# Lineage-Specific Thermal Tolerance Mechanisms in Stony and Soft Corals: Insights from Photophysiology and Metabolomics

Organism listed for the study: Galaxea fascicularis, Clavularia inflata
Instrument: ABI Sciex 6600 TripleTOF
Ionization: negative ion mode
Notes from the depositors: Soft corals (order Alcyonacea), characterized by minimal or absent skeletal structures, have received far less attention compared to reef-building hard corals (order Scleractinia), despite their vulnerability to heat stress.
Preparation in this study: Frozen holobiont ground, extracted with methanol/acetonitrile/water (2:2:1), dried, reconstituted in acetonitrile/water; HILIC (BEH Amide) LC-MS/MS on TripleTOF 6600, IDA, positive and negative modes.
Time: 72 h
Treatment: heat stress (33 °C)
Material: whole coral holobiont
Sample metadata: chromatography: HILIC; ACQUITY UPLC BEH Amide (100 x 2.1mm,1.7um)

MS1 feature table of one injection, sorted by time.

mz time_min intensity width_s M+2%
98.956 6.77 1.7e6 2 -
260.954 6.77 1.5e6 3 -
165.019 6.77 1.3e6 28 -
276.931 6.77 7.6e5 6 -
336.846 6.79 1.3e6 3 -
156.927 6.79 1.3e6 7 -
456.793 6.79 6.6e5 3 -
176.917 6.80 8.6e6 4 -
236.884 6.80 6.7e6 4 -
336.859 6.80 5.1e6 3 -
314.864 6.80 5.1e6 3 -
97.959 6.80 4.9e6 4 -
179.883 6.80 3.8e6 3 -
456.811 6.80 3.7e6 3 -
178.951 6.80 3.3e6 5 14
434.814 6.80 3.1e6 3 -
330.842 6.80 2.8e6 3 -
118.942 6.80 2.6e6 5 -
195.927 6.80 2.4e6 4 -
576.759 6.80 2.1e6 3 -
450.791 6.80 2.1e6 3 -
260.839 6.80 1.8e6 3 -
218.905 6.80 1.7e6 3 -
436.810 6.80 1.5e6 3 -
261.836 6.80 1.4e6 3 -
570.741 6.80 1.3e6 3 -
696.701 6.80 1.1e6 3 -
292.896 6.80 8.5e5 2 -
178.913 6.80 8.2e5 3 -
734.650 6.80 7.9e5 3 -
276.918 6.80 7.9e5 3 -
276.841 6.80 7.1e5 4 -
257.845 6.80 6.8e5 3 -
860.608 6.80 6.6e5 3 -
478.774 6.80 6.3e5 3 -
254.949 6.80 6.0e5 4 -
360.825 6.80 5.5e5 5 -
188.021 6.80 5.1e5 122 -
358.828 6.82 3.5e6 3 -
79.957 6.82 2.1e6 4 -
374.806 6.82 1.5e6 3 -
254.894 6.82 1.4e6 5 -
614.705 6.82 1.1e6 3 -
494.755 6.82 1.0e6 3 -
360.805 6.82 8.7e5 3 -
358.841 6.83 4.3e6 4 -
380.823 6.83 3.4e6 3 -
620.717 6.83 2.1e6 3 -
904.575 6.83 1.6e6 3 -
882.596 6.83 1.4e6 3 -
781.623 6.83 1.1e6 3 -
759.640 6.83 1.1e6 3 -
636.687 6.83 9.2e5 3 -
778.620 6.83 8.9e5 3 -
855.591 6.83 7.7e5 3 -
699.664 6.83 7.2e5 3 -
713.661 6.83 7.1e5 4 -
756.636 6.83 6.8e5 3 -
710.657 6.83 6.7e5 3 -
702.670 6.83 6.7e5 3 -
763.642 6.83 6.2e5 3 -
658.669 6.83 6.0e5 3 -
571.725 6.83 5.8e5 3 -
844.601 6.83 5.6e5 3 -
661.671 6.83 5.5e5 3 -
1068.487 6.83 5.1e5 3 -
86.001 6.83 5.0e5 33 -
1018.513 6.83 5.0e5 3 -
169.016 6.83 4.8e5 102 -
500.774 6.84 9.6e6 3 -
82.041 6.84 5.0e6 49 -
110.036 6.84 4.5e6 6 -
522.758 6.84 4.2e6 3 -
762.648 6.84 3.8e6 3 -
158.925 6.84 3.6e6 3 -
740.670 6.84 3.0e6 3 -
784.627 6.84 2.5e6 4 -
96.965 6.84 2.1e6 5 -
103.015 6.84 2.0e6 17 -
1024.526 6.84 1.8e6 3 -
773.637 6.84 1.7e6 3 -
1002.547 6.84 1.7e6 3 -
134.000 6.84 1.2e6 116 -
893.585 6.84 1.2e6 3 -
1046.506 6.84 1.2e6 3 -
915.566 6.84 1.0e6 3 -
78.958 6.84 9.4e5 3 -
792.613 6.84 9.2e5 3 -
1032.509 6.84 8.6e5 3 -
751.653 6.84 8.1e5 3 -
980.564 6.84 8.0e5 4 -
631.705 6.84 8.0e5 3 -
1040.498 6.84 7.9e5 3 -
926.557 6.84 7.8e5 3 -
774.631 6.84 7.7e5 3 -
639.690 6.84 7.5e5 3 -
88.988 6.84 6.3e5 5 -
1043.501 6.84 5.2e5 3 -
78.959 6.84 5.2e5 3 -
1035.515 6.84 5.0e5 4 -
516.741 6.84 4.9e5 3 -
316.869 6.85 5.4e6 3 -
298.859 6.85 4.5e6 3 -
320.882 6.85 2.4e6 5 14
168.015 6.85 1.7e6 120 -
176.934 6.85 1.6e6 6 -
175.937 6.85 1.5e6 7 -
642.695 6.85 1.1e6 4 -
249.877 6.85 1.0e6 3 -
544.736 6.85 9.5e5 5 -
159.937 6.85 9.0e5 3 -
653.687 6.85 9.0e5 3 -
380.810 6.85 8.0e5 7 -
511.751 6.85 7.3e5 4 -
106.005 6.85 6.8e5 94 -
338.817 6.85 6.6e5 3 -
795.618 6.85 6.5e5 5 -
806.610 6.85 6.5e5 4 -
122.000 6.85 6.2e5 94 -
530.731 6.85 5.6e5 4 -
134.895 6.85 5.3e5 9 -
91.030 6.86 6.4e6 7 -
252.915 6.86 4.7e6 4 -
223.976 6.86 8.2e5 3 -
402.806 6.86 6.1e5 5 -
253.914 6.86 5.6e5 7 -
402.791 6.86 5.5e5 3 -
271.858 6.86 5.4e5 4 -
254.911 6.86 4.9e5 7 -
282.856 6.87 3.1e6 7 -
342.864 6.87 3.0e6 7 11
566.708 6.87 8.0e5 5 -
191.020 6.87 7.3e5 3 -
429.125 6.87 7.2e5 3 -
364.859 6.88 1.3e6 9 -
424.787 6.88 5.2e5 5 -
240.871 6.89 1.7e6 8 -
424.867 6.89 1.5e6 9 -
238.871 6.89 1.3e6 9 -
234.872 6.89 1.1e6 7 -
237.871 6.89 1.1e6 9 -
239.871 6.89 7.7e5 7 -
440.845 6.89 7.1e5 10 -
506.871 6.89 7.0e5 12 -
236.870 6.89 6.6e5 7 -
242.873 6.89 5.7e5 8 -
446.862 6.90 6.5e5 10 -
93.009 6.93 4.5e6 8 -
99.020 6.98 9.4e6 4 -
91.030 6.98 6.7e6 5 -
333.059 6.98 9.0e5 4 -
124.052 6.99 2.1e6 6 -
149.995 7.00 5.7e6 5 -
106.041 7.01 6.2e6 105 -
415.146 7.03 8.9e6 4 4
177.041 7.03 2.0e6 37 -
475.167 7.03 5.8e5 3 -
79.030 7.04 3.9e6 4 -
382.136 7.04 7.5e5 3 -
195.051 7.04 5.8e5 31 -
149.995 7.06 5.7e6 32 -
124.052 7.06 2.4e6 5 -
117.929 7.06 1.4e6 36 -
85.003 7.06 1.1e6 3 -
91.030 7.12 6.1e6 4 -
365.032 7.12 1.2e6 98 -
299.006 7.12 1.0e6 116 -
124.052 7.15 2.2e6 4 -
447.035 7.15 1.0e6 77 -
87.020 7.16 4.3e6 5 -
191.020 7.16 3.6e6 3 -
115.004 7.16 7.0e5 4 -
103.015 7.17 1.7e6 5 -
93.009 7.20 4.7e6 31 -
110.036 7.22 4.4e6 19 -
87.020 7.24 4.7e6 5 -
103.015 7.25 1.8e6 5 -
463.012 7.25 5.6e5 73 -
79.030 7.26 4.0e6 27 -
613.008 7.27 5.7e5 77 -
86.008 7.32 1.2e6 15 -
341.109 7.35 9.9e5 3 -
628.985 7.39 5.0e5 77 -
87.020 7.40 4.6e6 10 -
108.020 7.40 2.7e6 17 -
113.036 7.40 2.1e6 24 -
110.036 7.41 4.6e6 10 -
141.017 7.42 5.3e6 17 -
134.047 7.42 5.6e5 15 -
103.015 7.45 1.9e6 4 -
112.015 7.47 3.2e6 4 -
82.030 7.48 3.1e6 11 -
91.030 7.49 6.5e6 10 -
103.015 7.50 1.8e6 3 -
75.009 7.50 1.8e6 18 -
79.030 7.52 3.7e6 2 -
117.929 7.52 1.7e6 9 -
113.036 7.57 2.1e6 11 -
149.995 7.59 5.3e6 50 -
110.036 7.59 4.4e6 10 -
87.020 7.60 4.6e6 11 -
82.041 7.61 4.7e6 11 -
79.030 7.61 3.5e6 3 -
531.005 7.61 6.8e5 78 -
91.030 7.66 6.2e6 11 -
79.030 7.66 3.6e6 8 -
126.031 7.66 8.1e5 128 -
126.971 7.67 2.6e6 22 -
141.017 7.69 5.5e6 7 -
124.052 7.71 2.4e6 6 -
381.009 7.71 6.7e5 94 -
110.036 7.72 4.4e6 6 -
112.015 7.72 3.3e6 5 -
108.020 7.72 2.8e6 10 -
82.030 7.73 2.8e6 27 -
113.036 7.73 1.9e6 7 -
79.030 7.77 3.6e6 5 -
103.015 7.77 1.9e6 5 -
112.016 7.78 3.4e6 4 -
75.009 7.79 1.6e6 13 -
87.020 7.80 4.1e6 5 -
110.036 7.81 4.4e6 10 -
99.020 7.82 9.5e6 10 -
108.020 7.82 2.6e6 3 -
91.030 7.83 6.0e6 7 -
100.004 7.83 1.6e6 14 -
141.017 7.86 5.2e6 7 -
108.020 7.86 2.5e6 4 -
103.015 7.87 2.1e6 5 -
91.030 7.91 6.0e6 5 -
82.041 7.91 4.8e6 8 -
141.017 7.92 4.9e6 5 -
108.020 7.92 2.9e6 10 -
124.052 7.92 2.2e6 11 -
103.015 7.93 2.1e6 7 -
110.036 7.95 4.3e6 11 -
87.020 7.95 4.3e6 17 -
126.970 7.98 2.1e6 9 -
523.021 7.98 6.9e5 105 -
283.029 7.99 2.1e6 175 -
141.017 8.00 5.0e6 6 -
119.036 8.00 1.1e6 63 -
301.027 8.01 7.9e5 93 -
124.052 8.05 2.0e6 9 -
441.018 8.05 9.0e5 107 -
425.040 8.05 6.0e5 98 -
185.010 8.06 7.1e5 156 -
606.991 8.06 6.8e5 86 -
100.004 8.07 1.9e6 7 -
577.199 8.07 5.2e5 3 -
174.993 8.08 1.2e6 179 -
374.992 8.08 8.6e5 87 -
344.038 8.08 8.3e5 95 -
112.015 8.09 3.1e6 4 -
360.017 8.10 7.8e5 69 -
186.008 8.11 7.4e5 130 -
184.010 8.12 5.0e6 150 -
95.025 8.12 1.5e6 43 -
112.015 8.13 2.9e6 7 -
501.027 8.13 4.8e5 61 -
108.020 8.15 2.4e6 9 -
591.013 8.16 5.8e5 78 -
82.041 8.17 4.6e6 3 -
343.037 8.17 2.3e6 137 -
103.015 8.17 1.8e6 7 -
126.970 8.17 1.8e6 7 -
234.872 8.17 6.9e5 12 -
507.044 8.17 5.5e5 106 -
91.030 8.18 5.1e6 14 -
359.015 8.18 2.9e6 142 -
124.052 8.18 2.0e6 8 -
113.036 8.18 1.8e6 5 -
345.034 8.18 7.1e5 63 -
203.030 8.19 5.9e5 148 -
79.030 8.20 2.7e6 39 -
117.929 8.21 2.3e6 37 -
195.906 8.22 6.6e6 101 4
82.041 8.22 4.6e6 6 -
196.903 8.22 1.9e6 25 -
103.015 8.22 1.9e6 3 -
236.953 8.22 6.1e5 14 -
118.927 8.22 5.6e5 23 -
114.934 8.23 9.9e5 63 -
187.010 8.23 7.3e5 170 -
192.911 8.24 1.9e6 117 -
114.020 8.24 1.4e6 67 -
218.006 8.24 1.2e6 175 -
176.895 8.24 5.5e5 17 -
202.026 8.26 3.1e6 172 -
113.036 8.26 1.8e6 11 -
203.023 8.27 3.8e6 174 -
135.945 8.28 1.0e6 40 -
110.036 8.30 4.2e6 5 -
100.004 8.33 1.7e6 6 -
99.020 8.34 9.2e6 14 -
103.015 8.37 1.8e6 8 -
124.052 8.38 2.0e6 13 -
126.031 8.38 7.4e5 29 -
103.015 8.40 1.8e6 5 -
194.901 8.41 5.1e5 5 -
91.030 8.42 4.1e6 11 -
99.020 8.44 9.1e6 7 -
82.030 8.46 2.3e6 15 -
86.008 8.46 9.9e5 11 -
110.036 8.48 3.8e6 4 -
103.004 8.48 5.1e5 40 -
1067.890 8.51 1.1e6 3 -
91.030 8.52 4.0e6 6 -
108.020 8.52 2.1e6 9 -
78.959 8.52 8.5e5 17 -
82.041 8.53 4.6e6 14 -
141.017 8.55 4.1e6 5 -
112.015 8.55 2.8e6 11 -
94.981 8.55 9.7e5 79 -
108.020 8.56 2.1e6 9 -
103.015 8.57 1.9e6 9 -
113.036 8.57 1.7e6 21 -
122.036 8.57 1.1e6 11 -
1148.915 8.57 5.1e5 3 -
110.036 8.58 4.1e6 8 -
818.263 8.58 1.8e6 3 -
899.289 8.60 1.5e6 3 -
899.791 8.60 8.1e5 3 -
99.020 8.64 9.2e6 9 -
82.041 8.66 4.6e6 8 -
124.052 8.67 1.6e6 7 -
141.017 8.68 4.3e6 8 -
87.020 8.68 3.0e6 5 -
110.036 8.69 3.9e6 5 -
112.015 8.69 3.0e6 12 -
99.020 8.71 8.8e6 14 -
124.052 8.76 1.7e6 11 -
72.009 8.76 7.4e5 158 -
91.030 8.77 3.4e6 20 -
116.929 8.78 9.7e6 11 -
82.041 8.78 4.8e6 6 -
117.929 8.78 1.3e6 5 -
94.981 8.78 1.1e6 19 -
108.020 8.79 1.9e6 4 -
97.041 8.79 1.1e6 55 -
141.017 8.80 4.1e6 9 -
96.970 8.80 1.8e6 28 -
79.030 8.81 1.5e6 3 -
78.959 8.82 1.3e6 30 -
117.929 8.82 1.3e6 14 -
260.963 8.82 5.6e5 82 -
110.036 8.83 3.8e6 15 -
82.030 8.83 2.2e6 11 -
201.030 8.83 5.0e5 4 -
103.015 8.84 2.0e6 5 -
79.030 8.84 1.5e6 29 -
96.970 8.87 1.9e6 14 -
108.020 8.88 1.8e6 5 -
75.009 8.89 2.6e6 81 -
93.009 8.90 2.2e6 7 -
95.025 8.90 1.4e6 7 -
116.929 8.91 8.9e6 5 -
106.041 8.91 3.3e6 9 -
108.020 8.91 1.9e6 6 -
124.052 8.91 1.6e6 5 -
93.009 8.93 2.0e6 6 -
94.981 8.93 1.2e6 7 -
141.017 8.94 4.0e6 11 -
99.020 8.96 8.5e6 6 -
82.041 8.96 4.7e6 5 -
100.004 8.97 2.0e6 33 -
103.015 8.97 1.9e6 6 -
113.036 8.97 1.5e6 5 -
124.052 8.98 1.5e6 8 -
116.929 9.00 8.4e6 3 -
106.041 9.00 3.3e6 5 -
103.015 9.01 1.7e6 4 -
94.981 9.01 1.0e6 3 -
194.902 9.02 4.8e5 8 -
95.025 9.03 1.3e6 3 -
113.036 9.05 1.6e6 8 -
82.041 9.06 4.8e6 11 -
91.030 9.06 2.8e6 5 -
116.929 9.07 8.4e6 7 -
110.036 9.07 3.5e6 4 -
106.041 9.07 3.2e6 5 -
93.009 9.07 2.0e6 7 -
109.041 9.10 1.5e6 34 -
114.020 9.10 1.5e6 23 -
94.981 9.11 1.2e6 11 -
122.036 9.11 8.9e5 5 -
95.025 9.13 1.2e6 6 -
124.052 9.14 1.5e6 7 -
99.020 9.16 8.4e6 15 -
258.927 9.16 7.0e5 66 -
110.036 9.17 3.8e6 7 -
96.970 9.17 1.6e6 45 -
93.009 9.18 1.9e6 6 -
106.041 9.20 3.2e6 7 -
108.020 9.21 1.7e6 9 -
95.025 9.23 1.3e6 6 -
122.036 9.23 8.9e5 5 -
338.893 9.24 1.9e6 67 -
103.015 9.27 1.8e6 16 -
124.052 9.28 1.5e6 8 -
